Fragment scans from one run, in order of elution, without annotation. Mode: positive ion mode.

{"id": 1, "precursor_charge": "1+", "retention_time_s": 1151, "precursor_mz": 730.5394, "mz": [448.2903, 449.8015, 450.3682, 461.4463, 466.2876, 467.9512, 468.4786, 474.2820, 476.1182, 480.5802, 494.1530, 520.1095, 547.3190, 680.7742], "int": [427, 392, 839, 684, 353, 656, 344, 1023, 10000, 434, 5410, 999, 358, 392]}

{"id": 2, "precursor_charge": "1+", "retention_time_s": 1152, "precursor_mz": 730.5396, "mz": [420.2854, 448.2243, 450.3507, 468.3657, 474.1764, 476.1838, 478.3022, 492.0754, 494.1259, 496.0048, 502.1244, 504.2731, 520.0670, 547.2514], "int": [583, 524, 821, 988, 816, 10000, 693, 471, 8311, 495, 1117, 1298, 814, 1118]}

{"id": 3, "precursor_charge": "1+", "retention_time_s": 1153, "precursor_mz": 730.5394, "mz": [392.4457, 417.1230, 450.0810, 468.2673, 476.0619, 478.1820, 492.2045, 493.7504, 494.2762, 496.2337, 502.1601, 504.4311, 547.4763, 712.8779], "int": [608, 742, 1160, 668, 10000, 721, 496, 693, 6626, 731, 818, 710, 1315, 474]}

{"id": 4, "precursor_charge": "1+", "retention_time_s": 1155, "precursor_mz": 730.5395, "mz": [450.2084, 466.2104, 468.1361, 474.0831, 476.1725, 478.2613, 492.2198, 494.1899, 502.0187, 502.5296, 504.0465, 520.3277, 522.3151, 547.3673], "int": [1292, 900, 1105, 968, 10000, 1113, 1458, 8159, 1035, 936, 1385, 1225, 1115, 1831]}

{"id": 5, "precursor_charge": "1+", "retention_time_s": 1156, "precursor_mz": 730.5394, "mz": [237.1345, 447.9868, 450.2241, 468.0767, 476.1716, 478.2289, 492.0970, 494.1881, 496.3119, 501.9952, 504.0369, 520.3420, 547.3940, 712.4457], "int": [511, 371, 596, 284, 10000, 249, 315, 4360, 1040, 354, 808, 621, 1013, 235]}

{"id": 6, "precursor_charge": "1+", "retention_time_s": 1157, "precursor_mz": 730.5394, "mz": [352.8905, 426.3022, 448.0724, 450.2170, 467.8564, 476.1332, 478.2889, 494.1042, 496.2457, 519.9535, 522.0244, 547.0706, 589.3058, 643.3921], "int": [535, 893, 807, 735, 1074, 9707, 1519, 10000, 1065, 1005, 504, 912, 600, 502]}

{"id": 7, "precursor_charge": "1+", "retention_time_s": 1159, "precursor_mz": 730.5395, "mz": [448.2378, 450.2177, 466.0948, 467.4050, 468.1141, 474.3218, 476.2324, 478.0645, 478.7026, 492.2851, 494.1850, 496.1901, 502.0331, 547.0513], "int": [614, 864, 897, 580, 1210, 553, 10000, 775, 712, 1360, 8042, 940, 1230, 942]}

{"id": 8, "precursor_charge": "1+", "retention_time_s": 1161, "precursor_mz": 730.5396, "mz": [448.4633, 473.6608, 474.3157, 476.1805, 478.2665, 491.9056, 492.4216, 494.1168, 502.1136, 520.2242, 547.2039, 560.2695, 589.4224, 671.2796], "int": [778, 532, 721, 10000, 1125, 826, 537, 7183, 1039, 587, 1550, 643, 605, 706]}

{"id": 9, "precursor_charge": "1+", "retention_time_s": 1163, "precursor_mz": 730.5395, "mz": [450.0080, 468.4032, 474.2157, 476.1812, 478.0894, 492.0898, 494.1401, 495.9428, 502.3294, 504.1350, 520.0452, 547.2003, 680.3715, 708.2425], "int": [635, 753, 1267, 10000, 1168, 2646, 7617, 1577, 767, 746, 823, 1890, 1604, 779]}

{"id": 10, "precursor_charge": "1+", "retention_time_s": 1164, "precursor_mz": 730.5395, "mz": [421.9891, 450.2154, 474.3876, 476.1419, 478.1164, 492.0826, 494.0527, 501.9911, 504.0363, 520.2443, 546.8754, 547.5353, 680.6571, 687.4122], "int": [432, 906, 815, 10000, 1462, 1879, 7021, 434, 579, 992, 948, 1196, 978, 441]}

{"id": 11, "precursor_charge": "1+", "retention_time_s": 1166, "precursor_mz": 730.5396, "mz": [448.2275, 474.0810, 476.1506, 478.1000, 492.1029, 493.8408, 494.3436, 496.4521, 502.0988, 520.2380, 522.0473, 547.3285, 680.5968, 713.0681], "int": [991, 2776, 10000, 2162, 2998, 1689, 3765, 874, 1137, 932, 1277, 1901, 3193, 919]}

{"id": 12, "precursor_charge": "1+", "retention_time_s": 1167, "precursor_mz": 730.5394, "mz": [237.1790, 474.1880, 476.1891, 478.2509, 492.0838, 493.1002, 494.1057, 502.1015, 504.0924, 507.9084, 547.3422, 680.1736, 680.7843, 712.7476], "int": [713, 2347, 10000, 2122, 1194, 742, 5771, 706, 445, 620, 1537, 901, 2217, 579]}

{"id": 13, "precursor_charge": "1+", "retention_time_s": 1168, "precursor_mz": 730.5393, "mz": [236.9341, 450.2025, 474.1808, 476.1508, 478.2773, 492.0570, 494.1459, 496.2535, 502.5337, 504.1850, 547.1865, 679.7202, 680.5458, 681.0888], "int": [2482, 845, 1761, 8926, 1188, 2603, 6772, 1323, 934, 710, 1520, 1113, 10000, 1735]}

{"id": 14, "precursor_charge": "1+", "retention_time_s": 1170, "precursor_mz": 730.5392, "mz": [236.8809, 310.8832, 448.1612, 450.2138, 468.1988, 474.1170, 476.1363, 478.0995, 492.0773, 494.0450, 495.9089, 547.1315, 672.1058, 680.6248], "int": [2322, 383, 409, 437, 391, 973, 6025, 834, 1196, 4231, 495, 1685, 465, 10000]}

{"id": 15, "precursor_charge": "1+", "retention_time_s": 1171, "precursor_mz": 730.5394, "mz": [236.9306, 310.9633, 428.8246, 450.1764, 474.1436, 476.1411, 478.2345, 492.0807, 494.1486, 680.6089], "int": [2448, 236, 330, 348, 415, 1862, 290, 403, 1006, 10000]}

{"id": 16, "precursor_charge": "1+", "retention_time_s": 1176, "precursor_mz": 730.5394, "mz": [236.9323, 310.9112, 476.0823, 680.0917, 680.6804], "int": [2380, 293, 285, 1628, 10000]}

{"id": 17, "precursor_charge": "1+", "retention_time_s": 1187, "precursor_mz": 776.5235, "mz": [277.9678, 341.4167, 476.7500, 478.0833, 526.8646, 563.2194, 574.2141, 624.3334, 635.3018, 647.2839, 652.3334, 666.0317, 713.4561, 730.4167], "int": [1705, 623, 632, 757, 1162, 1224, 2114, 746, 10000, 2766, 643, 1165, 2166, 603]}

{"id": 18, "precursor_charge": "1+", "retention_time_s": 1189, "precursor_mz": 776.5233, "mz": [389.8769, 474.2500, 476.0489, 489.5668, 501.8714, 504.1412, 550.4022, 634.7863, 635.3937, 636.3334, 649.2441, 694.1169, 717.3805, 756.1155], "int": [1140, 651, 1012, 1699, 825, 1014, 1991, 1344, 10000, 530, 2007, 1060, 2303, 1056]}

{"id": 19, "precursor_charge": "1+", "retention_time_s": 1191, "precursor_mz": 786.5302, "mz": [397.1264, 461.2030, 504.4984, 601.3464, 645.2524, 743.1436, 768.3126], "int": [214, 246, 240, 1066, 4565, 10000, 629]}

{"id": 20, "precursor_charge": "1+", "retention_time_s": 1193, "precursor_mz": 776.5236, "mz": [450.1142, 491.0285, 501.7005, 522.5833, 524.1317, 574.2181, 635.3188, 648.7513, 717.2500, 733.1379, 744.5834, 757.6276, 758.5385], "int": [1532, 1940, 939, 420, 1159, 1052, 10000, 2969, 538, 1353, 391, 1832, 1097]}

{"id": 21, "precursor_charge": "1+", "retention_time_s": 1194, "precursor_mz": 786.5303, "mz": [319.0360, 432.3848, 461.1268, 490.5277, 532.1733, 601.4600, 645.3926, 663.2881, 676.6089, 688.3295, 727.4387, 737.1151, 743.1720, 768.8247], "int": [228, 224, 228, 288, 287, 251, 3318, 305, 266, 1332, 654, 532, 10000, 369]}

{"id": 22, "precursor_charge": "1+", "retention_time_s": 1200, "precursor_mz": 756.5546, "mz": [474.0879, 476.2174, 478.1674, 492.1621, 494.1809, 502.0469, 504.2657, 518.4310, 520.0789, 546.1576, 573.3121, 615.3622, 696.8833, 713.2709], "int": [6611, 3560, 5273, 10000, 5132, 5903, 3684, 1501, 5669, 1731, 4688, 1726, 2952, 1665]}

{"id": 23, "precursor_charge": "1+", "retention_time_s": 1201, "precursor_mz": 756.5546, "mz": [474.0818, 476.1486, 478.2477, 492.1404, 494.1544, 496.0549, 500.1494, 502.1585, 504.1238, 522.1805, 573.2342, 614.2498, 615.2695, 713.1264], "int": [6064, 8975, 5537, 7041, 5874, 2949, 10000, 5811, 5742, 2576, 1815, 1631, 1567, 1588]}

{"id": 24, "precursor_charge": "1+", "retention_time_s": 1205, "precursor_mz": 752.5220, "mz": [325.2247, 569.2380, 611.2015, 693.1291], "int": [212, 2283, 2659, 10000]}

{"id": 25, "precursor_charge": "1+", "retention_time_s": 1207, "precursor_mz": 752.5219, "mz": [325.1475, 569.1769, 611.2402, 693.1172], "int": [549, 1753, 7158, 10000]}

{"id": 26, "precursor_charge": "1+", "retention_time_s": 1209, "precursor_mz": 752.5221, "mz": [325.2225, 569.2222, 611.2147, 611.8004, 693.1252], "int": [471, 2172, 7700, 312, 10000]}

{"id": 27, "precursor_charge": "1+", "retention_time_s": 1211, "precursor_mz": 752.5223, "mz": [325.2038, 569.2320, 611.2312, 693.1021], "int": [400, 1976, 8135, 10000]}

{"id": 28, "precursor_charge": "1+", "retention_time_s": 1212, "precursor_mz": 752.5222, "mz": [569.2239, 611.1927, 693.0964, 693.7021], "int": [2072, 2666, 10000, 422]}

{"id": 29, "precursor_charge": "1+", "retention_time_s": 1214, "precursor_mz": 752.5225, "mz": [325.2127, 547.1198, 569.1819, 611.2430, 673.1998, 692.9893, 693.5471], "int": [297, 204, 3223, 2581, 206, 10000, 2261]}

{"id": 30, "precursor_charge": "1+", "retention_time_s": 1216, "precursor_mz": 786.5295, "mz": [367.2898, 601.4065, 645.2038, 688.3789, 727.4625, 728.4609, 743.1791, 758.9576], "int": [221, 1564, 4568, 351, 223, 382, 10000, 323]}

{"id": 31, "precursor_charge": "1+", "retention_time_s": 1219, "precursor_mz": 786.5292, "mz": [428.0792, 475.8333, 601.3437, 645.3308, 671.7849, 687.6594, 688.5526, 726.3828, 727.2438, 742.9518, 743.4769], "int": [927, 252, 4829, 9160, 501, 1193, 471, 569, 1037, 10000, 9399]}

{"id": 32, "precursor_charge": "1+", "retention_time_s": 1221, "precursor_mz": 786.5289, "mz": [506.3771, 601.4460, 645.4126, 727.1301, 743.0386], "int": [239, 4624, 4387, 624, 10000]}

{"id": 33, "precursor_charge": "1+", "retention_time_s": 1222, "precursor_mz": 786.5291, "mz": [361.2500, 601.4568, 645.3311, 663.4785, 688.0437, 742.6232, 743.3145, 767.3768, 768.5187], "int": [227, 3325, 2759, 547, 548, 2183, 10000, 386, 596]}

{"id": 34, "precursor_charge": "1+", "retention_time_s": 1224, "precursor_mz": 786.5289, "mz": [265.2886, 313.2105, 404.9167, 522.0833, 600.9545, 633.3680, 645.3644, 727.1435, 743.2227], "int": [411, 315, 204, 249, 573, 357, 1367, 1417, 10000]}

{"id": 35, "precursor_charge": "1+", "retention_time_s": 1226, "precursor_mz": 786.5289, "mz": [332.9167, 365.0833, 391.8333, 476.5000, 504.4630, 550.1199, 600.8334, 601.4444, 645.2640, 655.3334, 727.2063, 740.6667, 743.0319, 743.5496], "int": [870, 547, 940, 608, 1996, 1229, 740, 6577, 4028, 712, 4150, 565, 10000, 2695]}

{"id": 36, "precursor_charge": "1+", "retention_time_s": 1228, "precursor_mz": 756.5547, "mz": [474.0362, 476.1724, 478.2524, 492.1824, 496.1393, 500.1603, 502.4185, 504.2285, 518.1660, 520.5036, 522.1609, 573.2665, 614.3065, 615.2546], "int": [10000, 1080, 5117, 4270, 4504, 5938, 1606, 5078, 5542, 1177, 4250, 2834, 1205, 7593]}

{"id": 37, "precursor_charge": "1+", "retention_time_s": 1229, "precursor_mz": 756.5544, "mz": [474.1084, 478.2302, 492.1738, 496.0746, 500.2296, 504.2032, 517.8767, 518.4566, 522.1753, 572.9190, 573.5427, 608.6345, 614.3738, 615.1713], "int": [6494, 6704, 10000, 3220, 7744, 9912, 2321, 1237, 6392, 1520, 1567, 972, 2399, 6060]}

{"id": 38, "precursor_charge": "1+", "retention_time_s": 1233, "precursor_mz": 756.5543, "mz": [474.0175, 478.1860, 492.1338, 495.8949, 496.4305, 500.2277, 504.2328, 517.9846, 522.3020, 573.1533, 614.2697, 713.1213, 723.9620, 733.2749], "int": [7441, 10000, 9102, 1681, 2004, 5786, 9639, 3303, 5459, 2468, 2242, 1470, 994, 1671]}

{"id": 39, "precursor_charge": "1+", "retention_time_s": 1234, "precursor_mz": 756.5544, "mz": [474.1274, 476.0462, 478.2040, 492.0978, 496.0632, 500.1956, 502.4179, 504.2199, 518.1694, 520.3415, 522.1199, 573.3306, 615.2565, 733.2733], "int": [5151, 1578, 4666, 5527, 3464, 4297, 1218, 10000, 1886, 1526, 4844, 2427, 4751, 1975]}

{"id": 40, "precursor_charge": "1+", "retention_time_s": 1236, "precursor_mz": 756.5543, "mz": [444.9380, 474.2048, 478.1609, 491.4915, 492.0863, 496.3119, 500.0736, 504.1802, 518.3499, 522.0659, 573.2145, 614.1369, 615.2407, 733.2664], "int": [732, 4082, 2341, 1404, 5581, 2006, 7549, 10000, 1010, 1993, 2888, 676, 2676, 1027]}

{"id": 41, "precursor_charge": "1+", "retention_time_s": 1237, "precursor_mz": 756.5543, "mz": [419.0918, 474.2710, 478.0632, 492.0623, 496.2448, 500.0573, 502.1836, 504.1337, 517.8394, 522.0688, 572.9133, 614.9959, 615.4991, 696.3334], "int": [917, 9233, 4951, 6738, 2622, 5049, 1611, 10000, 1000, 2651, 1593, 2208, 1442, 680]}

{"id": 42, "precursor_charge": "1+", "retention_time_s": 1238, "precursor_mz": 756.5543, "mz": [474.0882, 478.1647, 492.1729, 496.0935, 499.9779, 500.4975, 504.1145, 504.6692, 518.1590, 522.0128, 546.1722, 573.3390, 615.0585, 615.6036], "int": [5259, 3372, 10000, 2722, 4182, 1394, 8857, 1788, 2322, 4453, 1702, 3225, 2472, 1274]}

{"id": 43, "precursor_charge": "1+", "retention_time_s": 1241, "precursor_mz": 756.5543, "mz": [474.0736, 476.0843, 478.1752, 492.1083, 496.2096, 500.0339, 500.5411, 504.2994, 518.0501, 520.1857, 522.0710, 573.3558, 614.1857, 615.1540], "int": [7437, 645, 2072, 6562, 3945, 2732, 850, 10000, 1377, 676, 5142, 1065, 868, 7012]}

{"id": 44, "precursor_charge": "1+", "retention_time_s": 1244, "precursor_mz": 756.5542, "mz": [444.8380, 474.1385, 476.2021, 478.0853, 492.2346, 496.0914, 500.2999, 504.2188, 518.0829, 522.2863, 573.3612, 614.8194, 615.3846, 697.1588], "int": [894, 6509, 927, 5571, 5396, 3303, 1423, 10000, 2100, 4282, 1495, 1603, 2566, 757]}

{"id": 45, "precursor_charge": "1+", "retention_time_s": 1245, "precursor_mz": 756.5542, "mz": [474.1091, 478.3604, 492.2027, 496.1504, 500.1911, 504.2222, 517.6896, 518.2327, 521.4983, 522.2495, 613.3050, 615.3199, 616.2819, 696.2965], "int": [6812, 1876, 3044, 2026, 4268, 10000, 1106, 1169, 1156, 3792, 1328, 2367, 1026, 1268]}

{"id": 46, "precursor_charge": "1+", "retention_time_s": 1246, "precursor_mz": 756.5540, "mz": [474.0985, 478.2842, 492.0272, 496.0701, 500.2328, 504.1887, 518.2305, 522.3796, 573.3767, 614.0261, 614.9354, 615.4825, 695.9218, 697.1431], "int": [5093, 2496, 4248, 2358, 3113, 10000, 836, 2419, 2590, 1060, 2820, 953, 1990, 765]}

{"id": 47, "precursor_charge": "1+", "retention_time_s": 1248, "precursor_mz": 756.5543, "mz": [474.1027, 478.2004, 492.0037, 492.5452, 496.1235, 500.2664, 504.1803, 518.0562, 522.1570, 573.3602, 614.2130, 615.4830, 696.2727, 697.2057], "int": [6108, 1880, 4387, 924, 2556, 2051, 10000, 1182, 4407, 1421, 1335, 2338, 2754, 1357]}

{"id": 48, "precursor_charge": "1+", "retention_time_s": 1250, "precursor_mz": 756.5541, "mz": [474.1324, 478.2364, 492.1506, 496.4680, 500.1834, 504.2024, 518.0439, 522.2163, 522.8964, 572.9447, 614.5297, 615.2285, 696.0596, 696.9354], "int": [6030, 698, 2744, 728, 2539, 10000, 2510, 3621, 836, 2673, 1392, 3010, 2810, 2308]}

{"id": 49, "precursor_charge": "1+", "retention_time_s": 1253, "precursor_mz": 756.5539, "mz": [474.2116, 478.1200, 491.9008, 496.1184, 500.3078, 504.2051, 518.2317, 522.1436, 573.3373, 615.1742, 695.9440, 696.6378, 697.3650, 738.7268], "int": [9795, 4089, 2177, 2878, 3831, 10000, 3347, 7617, 2581, 2874, 5659, 2168, 4998, 2031]}

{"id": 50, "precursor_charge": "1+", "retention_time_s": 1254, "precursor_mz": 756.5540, "mz": [474.2495, 478.1714, 492.1805, 496.0093, 500.2383, 504.1708, 518.1599, 522.3378, 572.3367, 573.3192, 615.0597, 695.4279, 696.2145, 697.3156], "int": [4622, 3003, 4500, 2561, 3333, 7285, 3040, 4971, 1934, 3479, 3184, 1560, 10000, 6128]}

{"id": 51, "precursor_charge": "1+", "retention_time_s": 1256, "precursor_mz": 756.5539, "mz": [474.1174, 476.0970, 477.7818, 478.3001, 492.0682, 496.0803, 500.2624, 504.3853, 522.4202, 573.2636, 615.2802, 616.1827, 695.9688, 697.2664], "int": [5381, 2275, 1019, 2233, 1641, 2301, 7002, 2478, 5654, 4011, 1071, 1144, 7192, 10000]}

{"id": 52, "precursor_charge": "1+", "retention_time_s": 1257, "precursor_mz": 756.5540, "mz": [474.2489, 478.2557, 496.2050, 500.2517, 520.1946, 522.1688, 528.3339, 573.3456, 615.2188, 620.4500, 627.1725, 696.1699, 697.1602, 738.6021], "int": [2294, 758, 2649, 1725, 937, 881, 1058, 2037, 790, 1008, 726, 4048, 10000, 789]}

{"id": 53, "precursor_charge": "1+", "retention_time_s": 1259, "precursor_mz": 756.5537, "mz": [478.2497, 493.7870, 500.2253, 504.1816, 518.1790, 522.1875, 551.4294, 572.5344, 573.2842, 593.4108, 615.2892, 696.1147, 697.1099, 713.3198], "int": [1321, 604, 1940, 1488, 1094, 2632, 1042, 934, 2664, 873, 1377, 4382, 10000, 1428]}

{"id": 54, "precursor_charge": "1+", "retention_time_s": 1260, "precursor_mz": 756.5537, "mz": [474.0417, 478.1619, 496.1873, 499.9474, 500.4489, 504.5486, 518.6164, 572.5445, 573.3316, 639.0699, 696.2357, 696.7543, 697.4182, 710.4469], "int": [533, 1254, 1000, 2108, 799, 763, 688, 1015, 800, 1072, 613, 453, 10000, 435]}

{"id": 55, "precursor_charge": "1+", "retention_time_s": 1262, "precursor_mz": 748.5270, "mz": [292.2584, 359.0836, 388.1091, 390.0914, 730.1824], "int": [654, 1356, 1169, 10000, 1241]}

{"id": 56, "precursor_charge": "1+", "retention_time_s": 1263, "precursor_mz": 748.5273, "mz": [292.1923, 359.0652, 388.1113, 390.1026, 730.1957], "int": [549, 1715, 1273, 10000, 1439]}

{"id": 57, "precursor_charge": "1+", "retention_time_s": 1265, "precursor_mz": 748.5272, "mz": [292.1413, 359.0890, 388.1162, 390.1044, 730.2238], "int": [704, 1475, 1100, 10000, 1161]}

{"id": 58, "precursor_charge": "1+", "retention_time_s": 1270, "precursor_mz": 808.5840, "mz": [476.2044, 478.1412, 504.1497, 522.2781, 526.1638, 528.1879, 544.2451, 545.8821, 551.0421, 552.0390, 554.1875, 571.8751, 625.6013, 667.1323], "int": [2727, 1412, 10000, 4121, 7036, 1617, 3853, 1365, 1699, 2688, 4551, 1654, 1729, 2554]}

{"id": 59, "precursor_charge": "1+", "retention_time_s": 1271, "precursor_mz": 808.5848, "mz": [476.2737, 494.2790, 504.2355, 522.2778, 526.2081, 528.3811, 544.1485, 552.1155, 554.1055, 570.0583, 570.5688, 623.1439, 625.2793, 667.1247], "int": [1161, 1508, 4548, 6177, 8301, 854, 10000, 961, 2003, 1282, 1477, 903, 2264, 4102]}

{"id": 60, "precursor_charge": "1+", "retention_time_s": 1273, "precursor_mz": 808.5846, "mz": [478.2672, 504.2484, 522.2203, 526.1553, 543.7396, 544.2764, 551.7705, 552.5363, 569.6304, 570.2511, 623.1565, 649.5267, 667.4125, 672.9006], "int": [1055, 10000, 6558, 6523, 739, 3787, 1249, 1449, 1366, 1365, 763, 872, 3684, 758]}

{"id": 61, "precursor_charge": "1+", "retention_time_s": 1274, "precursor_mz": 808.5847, "mz": [476.3957, 478.4502, 479.0659, 494.2991, 504.2360, 522.0480, 526.1621, 544.1934, 552.2838, 554.2774, 570.0476, 596.0124, 667.6660, 789.4409], "int": [872, 1262, 1050, 892, 8052, 10000, 8740, 3933, 780, 1211, 699, 737, 1506, 704]}

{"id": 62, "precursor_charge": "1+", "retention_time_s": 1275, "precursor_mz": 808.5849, "mz": [478.2804, 504.1803, 522.1827, 525.6370, 526.2125, 528.3174, 537.1498, 543.9876, 552.4214, 553.9526, 570.1210, 622.4824, 625.0093, 667.2231], "int": [3042, 6982, 7437, 522, 10000, 548, 1068, 2607, 524, 564, 1667, 544, 1388, 1860]}

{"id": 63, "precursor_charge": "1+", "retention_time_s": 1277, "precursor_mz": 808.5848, "mz": [477.9850, 504.2339, 522.1649, 526.1965, 528.2241, 544.1039, 554.3678, 569.9119, 589.2400, 622.5868, 625.1871, 648.4661, 667.2410, 790.3648], "int": [1066, 7676, 8628, 10000, 682, 3965, 1039, 2522, 732, 568, 1249, 679, 1168, 468]}

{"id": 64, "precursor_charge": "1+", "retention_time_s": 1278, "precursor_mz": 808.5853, "mz": [339.2090, 476.2089, 478.1891, 504.3446, 522.0744, 526.1531, 526.7067, 528.2089, 544.1956, 552.1245, 554.4553, 570.1026, 667.3406, 791.3026], "int": [897, 449, 586, 5220, 9551, 10000, 641, 502, 2069, 577, 407, 1987, 405, 524]}

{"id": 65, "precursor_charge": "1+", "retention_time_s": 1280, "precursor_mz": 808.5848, "mz": [478.1234, 494.0497, 502.1936, 504.2251, 522.2044, 525.4647, 526.1783, 544.3127, 570.1498, 625.5102, 667.1341, 690.9550, 744.9828, 790.4995], "int": [2178, 470, 382, 5645, 7397, 350, 10000, 1759, 2379, 1565, 623, 615, 411, 371]}

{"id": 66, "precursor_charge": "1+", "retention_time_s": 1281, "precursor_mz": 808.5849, "mz": [478.1570, 504.1169, 522.2029, 526.2053, 543.9866, 551.1189, 552.1324, 570.2046, 604.9444, 625.4478, 667.1457, 721.2932, 749.0024, 789.5462], "int": [845, 6045, 6743, 10000, 2852, 795, 667, 567, 462, 941, 350, 469, 451, 298]}

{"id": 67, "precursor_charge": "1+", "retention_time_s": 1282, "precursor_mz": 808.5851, "mz": [478.2287, 494.1498, 496.3237, 504.2724, 522.2218, 526.1584, 528.1313, 544.2726, 552.0444, 569.9850, 570.5112, 619.5500, 625.3157, 667.1261], "int": [2328, 1056, 712, 5732, 6729, 10000, 783, 1937, 637, 689, 1100, 503, 1442, 842]}

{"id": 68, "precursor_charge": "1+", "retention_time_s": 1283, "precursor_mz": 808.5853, "mz": [469.8688, 477.8437, 478.3735, 504.1879, 522.1334, 524.1134, 526.1470, 544.2159, 552.2213, 569.4985, 570.2432, 571.8240, 625.5093, 667.4725], "int": [429, 592, 1094, 7397, 6675, 659, 10000, 1846, 806, 372, 1312, 397, 2761, 414]}

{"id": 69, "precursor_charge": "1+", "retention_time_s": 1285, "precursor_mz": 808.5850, "mz": [339.1523, 341.2040, 444.8490, 478.1505, 497.3973, 504.1800, 522.1578, 526.2347, 528.2310, 544.0877, 552.2992, 570.0714, 625.1790, 639.5488], "int": [263, 458, 508, 2257, 324, 7544, 6733, 10000, 1042, 1573, 432, 2252, 1447, 349]}

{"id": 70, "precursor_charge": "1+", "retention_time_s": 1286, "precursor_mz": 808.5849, "mz": [478.2692, 492.5259, 496.0419, 504.1886, 521.5471, 522.2794, 526.0933, 544.4233, 551.6343, 552.2760, 554.4438, 570.1169, 624.8109, 625.4655], "int": [1323, 528, 583, 6641, 497, 8452, 10000, 1174, 336, 1329, 435, 1786, 971, 495]}

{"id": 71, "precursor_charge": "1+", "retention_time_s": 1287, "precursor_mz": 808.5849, "mz": [478.2209, 496.1497, 504.2297, 522.2436, 526.1221, 526.7192, 528.2333, 543.9455, 552.3504, 570.2369, 605.0956, 625.5504, 667.4875, 747.8979], "int": [2008, 500, 6372, 7144, 10000, 906, 794, 1924, 1931, 2175, 553, 586, 1043, 874]}

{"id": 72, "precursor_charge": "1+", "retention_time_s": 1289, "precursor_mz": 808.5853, "mz": [339.3642, 478.2169, 496.1284, 504.2089, 521.5706, 522.1727, 525.5317, 526.3070, 543.9481, 551.2156, 552.2659, 570.2363, 625.4910, 690.1808], "int": [682, 1876, 2627, 4495, 677, 10000, 463, 9463, 1741, 975, 2722, 2341, 1302, 582]}

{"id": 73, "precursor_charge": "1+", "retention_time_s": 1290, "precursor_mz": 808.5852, "mz": [339.1554, 445.1871, 477.8631, 478.4319, 496.0129, 504.1422, 521.6877, 522.2539, 526.1820, 544.2167, 552.0063, 552.5532, 569.8510, 625.3533], "int": [1164, 741, 779, 571, 2064, 8667, 1159, 10000, 8159, 2173, 3132, 840, 1796, 1052]}

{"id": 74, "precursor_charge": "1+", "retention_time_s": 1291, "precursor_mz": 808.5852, "mz": [450.1472, 478.3568, 496.0777, 504.1501, 522.1188, 526.1614, 543.7188, 544.2478, 552.3262, 569.9521, 613.3354, 625.1967, 690.1162, 748.4122], "int": [809, 1903, 935, 5684, 7095, 10000, 566, 1006, 1952, 1954, 282, 3000, 403, 350]}

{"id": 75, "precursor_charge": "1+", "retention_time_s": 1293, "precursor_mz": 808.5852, "mz": [450.0642, 478.2516, 496.1320, 504.1093, 522.1430, 526.1838, 544.1163, 552.1879, 552.6946, 570.0613, 624.8627, 625.6872, 667.1718, 690.4837], "int": [421, 2686, 1250, 6602, 6318, 10000, 3958, 2605, 529, 2245, 453, 2222, 617, 492]}

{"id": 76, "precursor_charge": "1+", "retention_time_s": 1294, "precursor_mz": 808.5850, "mz": [339.1113, 478.1761, 496.1551, 504.1637, 521.3022, 522.2671, 526.2170, 544.2740, 552.2638, 569.8494, 570.3832, 606.9848, 625.2583, 667.3923], "int": [551, 2446, 1749, 9995, 675, 4153, 10000, 2742, 7520, 700, 3794, 577, 2004, 662]}

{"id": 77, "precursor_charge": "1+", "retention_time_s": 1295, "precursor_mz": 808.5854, "mz": [339.3926, 444.8548, 478.3531, 496.0229, 503.7372, 504.2415, 522.3035, 526.1189, 544.0736, 552.0710, 570.1134, 625.0680, 667.4010, 789.8338], "int": [649, 604, 3630, 2581, 1124, 6831, 6079, 10000, 2864, 2106, 1299, 1907, 509, 587]}

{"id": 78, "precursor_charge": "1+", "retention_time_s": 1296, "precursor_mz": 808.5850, "mz": [478.2946, 496.0699, 502.1992, 504.2260, 520.3860, 521.7974, 522.3218, 526.1303, 544.1087, 552.0791, 570.0008, 625.5640, 653.6530, 667.2947], "int": [1658, 2079, 895, 5645, 322, 511, 3792, 10000, 1902, 2703, 1771, 1168, 463, 1324]}

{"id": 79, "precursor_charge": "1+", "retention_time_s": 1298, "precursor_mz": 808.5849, "mz": [352.2801, 478.1554, 496.1561, 504.0563, 522.2291, 526.2512, 544.1284, 552.0492, 552.6007, 570.0986, 625.2449, 666.9711, 758.7444, 789.9027], "int": [613, 2452, 4163, 8867, 7832, 10000, 4502, 4973, 1263, 2260, 1523, 1493, 751, 697]}

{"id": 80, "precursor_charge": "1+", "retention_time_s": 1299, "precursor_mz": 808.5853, "mz": [338.9494, 478.2479, 496.1416, 504.1462, 522.1436, 526.1841, 543.9778, 551.3253, 552.1275, 570.1082, 625.2720, 667.5272, 689.5619, 789.8476], "int": [536, 2250, 3401, 4797, 9180, 10000, 2571, 291, 2134, 854, 1254, 316, 282, 670]}

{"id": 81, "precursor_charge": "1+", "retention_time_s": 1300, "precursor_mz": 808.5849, "mz": [339.2011, 478.2360, 496.0159, 504.3893, 522.1130, 526.1425, 544.0077, 552.2900, 554.1967, 570.2198, 605.3777, 624.8673, 625.4144, 691.4246], "int": [1300, 1460, 3633, 7021, 7056, 10000, 1790, 2947, 834, 959, 1069, 642, 1362, 552]}

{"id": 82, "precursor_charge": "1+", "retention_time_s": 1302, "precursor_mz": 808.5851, "mz": [339.1477, 385.2297, 478.3432, 496.1647, 504.1924, 522.1128, 526.1767, 543.5247, 544.1073, 552.1057, 570.1721, 625.3256, 690.8958, 789.7855], "int": [457, 416, 566, 893, 6538, 7046, 10000, 331, 1160, 2905, 1842, 1560, 522, 547]}

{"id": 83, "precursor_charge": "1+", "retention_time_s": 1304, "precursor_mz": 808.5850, "mz": [339.2555, 430.9630, 478.1974, 496.2890, 504.1523, 520.1518, 522.2041, 526.2722, 544.1616, 552.2556, 570.1566, 570.6699, 625.3817, 663.0936], "int": [817, 926, 2825, 540, 10000, 1041, 6528, 8726, 2976, 2939, 992, 504, 2367, 538]}

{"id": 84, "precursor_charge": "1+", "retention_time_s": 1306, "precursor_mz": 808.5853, "mz": [339.0060, 478.2486, 496.1511, 500.1667, 504.2049, 522.1323, 526.1121, 544.2764, 552.0187, 552.6375, 570.2493, 606.1566, 625.1141, 758.3481], "int": [440, 3423, 1484, 347, 5923, 6885, 10000, 2710, 2815, 425, 1499, 308, 595, 511]}

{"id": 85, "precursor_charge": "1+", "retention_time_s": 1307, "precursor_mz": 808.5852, "mz": [339.2932, 478.1822, 495.6776, 496.2376, 503.8767, 504.3828, 522.3067, 526.1610, 543.7737, 544.3268, 552.2721, 570.1835, 624.8331, 625.4055], "int": [1909, 1919, 958, 1566, 3311, 7246, 10000, 9097, 823, 1126, 4189, 2722, 875, 1345]}

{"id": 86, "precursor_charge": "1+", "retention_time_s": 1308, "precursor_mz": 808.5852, "mz": [478.3008, 496.1101, 504.1450, 522.1674, 526.0734, 543.7476, 544.3511, 551.8943, 570.2031, 624.7946, 666.6627, 667.3392, 691.0833, 749.3529], "int": [3147, 1159, 5566, 6777, 10000, 504, 970, 2234, 1704, 437, 583, 772, 532, 1266]}

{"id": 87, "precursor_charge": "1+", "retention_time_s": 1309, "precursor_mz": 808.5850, "mz": [478.0168, 496.2123, 504.1979, 520.2690, 522.2138, 526.1418, 544.0167, 551.8986, 552.4387, 554.4117, 570.0093, 625.0992, 667.2111, 690.5836], "int": [753, 1206, 3975, 478, 5723, 10000, 1729, 671, 1887, 511, 2571, 540, 618, 603]}

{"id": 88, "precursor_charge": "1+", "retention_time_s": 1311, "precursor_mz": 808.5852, "mz": [478.0082, 496.0927, 504.1781, 522.1948, 526.1861, 544.2154, 552.2538, 554.4424, 570.1340, 625.0456, 748.1439, 748.8309, 749.7704, 762.4801], "int": [2122, 1384, 6855, 7480, 10000, 4424, 4976, 596, 4785, 942, 705, 633, 803, 657]}

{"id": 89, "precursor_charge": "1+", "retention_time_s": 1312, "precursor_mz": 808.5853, "mz": [478.1043, 496.1883, 503.7328, 504.2669, 522.1946, 525.5809, 526.1766, 544.0324, 552.3083, 570.4536, 621.1328, 624.8362, 625.5115, 747.9659], "int": [2395, 784, 772, 1398, 10000, 632, 8442, 2142, 3645, 984, 723, 685, 1597, 663]}

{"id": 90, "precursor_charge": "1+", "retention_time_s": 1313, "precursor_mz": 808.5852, "mz": [339.1757, 476.4828, 478.2834, 496.1635, 504.1404, 522.1202, 526.1968, 544.0596, 546.4546, 552.2170, 570.2021, 592.1979, 624.7382, 748.2297], "int": [950, 358, 3198, 1321, 6323, 7651, 10000, 1109, 342, 3594, 1414, 385, 485, 424]}

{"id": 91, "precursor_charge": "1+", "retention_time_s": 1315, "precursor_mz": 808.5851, "mz": [338.8936, 447.7062, 478.2726, 495.9716, 504.1804, 522.1454, 522.6830, 526.2287, 543.9750, 552.2509, 570.0718, 624.6574, 625.3670, 748.1943], "int": [392, 877, 1583, 1298, 7339, 7563, 324, 10000, 1354, 1825, 1201, 354, 1613, 347]}

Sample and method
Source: Homo sapiens
Preparation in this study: Lipid extraction from cultured fibroblasts; lipidomics by LC-MS.
Treatment: mock infection
Material: fibroblast cells
Genotype: PEX11 knockdown
Data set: MetaboLights MTBLS652 - GNPS Infection-Induced Peroxisome Biogenesis Is a Metabolic Strategy for Herpesvirus Replication
Keywords: GNPS Metabolomics MetaboLights
